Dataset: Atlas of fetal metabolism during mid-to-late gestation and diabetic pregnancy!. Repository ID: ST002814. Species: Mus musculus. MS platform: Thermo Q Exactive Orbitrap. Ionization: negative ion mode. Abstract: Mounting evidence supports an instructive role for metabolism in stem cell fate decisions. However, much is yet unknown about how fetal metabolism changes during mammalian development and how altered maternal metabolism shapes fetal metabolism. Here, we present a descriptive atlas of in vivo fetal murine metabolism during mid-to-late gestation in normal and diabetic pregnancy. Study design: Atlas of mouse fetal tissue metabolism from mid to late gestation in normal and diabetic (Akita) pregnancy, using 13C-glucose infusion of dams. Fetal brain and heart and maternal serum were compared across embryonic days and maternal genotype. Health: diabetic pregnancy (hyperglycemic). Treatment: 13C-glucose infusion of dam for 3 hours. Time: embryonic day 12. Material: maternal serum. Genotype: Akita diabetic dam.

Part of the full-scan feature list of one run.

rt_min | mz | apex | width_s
3.00 | 119.070 | 8.7e4 | 28
3.00 | 169.016 | 5.0e4 | 28
3.00 | 151.015 | 4.3e4 | 44
3.00 | 284.088 | 3.0e4 | 31
3.00 | 192.086 | 2.6e4 | 28
3.00 | 211.036 | 2.4e4 | 31
3.05 | 227.066 | 2.0e5 | 31
3.05 | 217.118 | 1.7e5 | 47
3.05 | 153.031 | 4.9e4 | 34
3.05 | 255.087 | 4.5e4 | 38
3.05 | 232.118 | 4.4e4 | 56
3.05 | 263.043 | 4.3e4 | 16
3.05 | 152.045 | 3.7e4 | 34
3.05 | 298.955 | 3.6e4 | 44
3.05 | 430.123 | 3.0e4 | 19
3.05 | 195.041 | 2.5e4 | 25
3.05 | 180.065 | 2.2e4 | 67
3.05 | 353.195 | 2.1e4 | 28
3.05 | 281.088 | 2.0e4 | 22
3.10 | 112.022 | 8.0e4 | 44
3.10 | 167.044 | 6.9e4 | 41
3.10 | 258.145 | 6.8e4 | 50
3.10 | 186.054 | 4.7e4 | 44
3.10 | 204.073 | 3.4e4 | 25
3.10 | 218.999 | 3.4e4 | 31
3.10 | 248.113 | 2.8e4 | 53
3.15 | 217.002 | 1.1e5 | 34
3.15 | 233.011 | 1.1e5 | 38
3.15 | 290.062 | 4.4e4 | 31
3.15 | 197.962 | 4.3e4 | 19
3.15 | 204.054 | 4.2e4 | 16
3.15 | 203.996 | 2.6e4 | 25
3.15 | 158.125 | 2.3e4 | 76
3.15 | 114.956 | 1.8e4 | 19
3.21 | 227.996 | 2.9e5 | 25
3.21 | 162.075 | 1.5e5 | 31
3.21 | 103.027 | 1.2e5 | 31
3.21 | 103.049 | 1.0e5 | 13
3.21 | 432.139 | 1.0e5 | 19
3.21 | 415.152 | 9.9e4 | 28
3.21 | 252.086 | 6.7e4 | 59
3.21 | 158.059 | 5.8e4 | 35
3.21 | 203.001 | 4.9e4 | 28
3.21 | 266.040 | 3.6e4 | 28
3.21 | 344.100 | 3.4e4 | 35
3.21 | 276.144 | 3.0e4 | 63
3.21 | 133.051 | 2.8e4 | 35
3.21 | 145.012 | 2.5e4 | 38
3.21 | 267.144 | 2.3e4 | 34
3.21 | 149.045 | 2.3e4 | 28
3.21 | 242.021 | 2.2e4 | 32
3.21 | 114.067 | 2.1e4 | 35
3.21 | 407.278 | 2.1e4 | 35
3.21 | 166.110 | 2.0e4 | 60
3.21 | 261.087 | 1.9e4 | 31
3.26 | 261.043 | 5.5e5 | 44
3.26 | 222.076 | 5.1e5 | 47
3.26 | 226.047 | 1.6e5 | 31
3.26 | 204.033 | 7.1e4 | 25
3.26 | 208.027 | 6.7e4 | 35
3.26 | 174.076 | 6.6e4 | 112
3.26 | 186.039 | 5.3e4 | 35
3.26 | 172.060 | 5.0e4 | 76
3.26 | 204.055 | 4.8e4 | 28
3.26 | 409.138 | 4.0e4 | 19
3.26 | 322.075 | 1.8e4 | 25
3.31 | 215.102 | 1.2e5 | 50
3.31 | 136.990 | 8.2e4 | 28
3.31 | 182.954 | 8.1e4 | 22
3.31 | 378.030 | 6.8e4 | 25
3.31 | 349.001 | 5.8e4 | 19
3.31 | 204.099 | 4.1e4 | 25
3.31 | 182.044 | 3.4e4 | 38
3.31 | 243.097 | 3.3e4 | 69
3.31 | 423.175 | 3.2e4 | 22
3.31 | 103.032 | 3.0e4 | 19
3.31 | 281.097 | 2.6e4 | 32
3.31 | 181.994 | 2.6e4 | 19
3.31 | 392.066 | 2.1e4 | 22
3.31 | 479.121 | 1.9e4 | 35
3.31 | 166.956 | 1.8e4 | 38
3.31 | 641.323 | 1.7e4 | 32
3.36 | 103.066 | 9.8e4 | 19
3.36 | 122.966 | 5.1e4 | 154
3.36 | 298.912 | 3.4e4 | 73
3.36 | 259.013 | 3.0e4 | 41
3.36 | 333.006 | 2.3e4 | 13
3.36 | 220.060 | 2.3e4 | 25
3.36 | 393.263 | 2.1e4 | 22
3.42 | 107.049 | 9.0e4 | 32
3.42 | 273.108 | 3.5e4 | 89
3.42 | 163.070 | 2.1e4 | 25
3.42 | 106.041 | 1.9e4 | 16
3.47 | 440.074 | 1.5e5 | 16
3.47 | 431.110 | 9.9e4 | 19
3.47 | 211.968 | 9.2e4 | 22
3.47 | 116.927 | 9.2e4 | 28
3.47 | 207.086 | 7.6e4 | 42
3.47 | 194.904 | 7.2e4 | 13
3.47 | 122.023 | 6.6e4 | 48
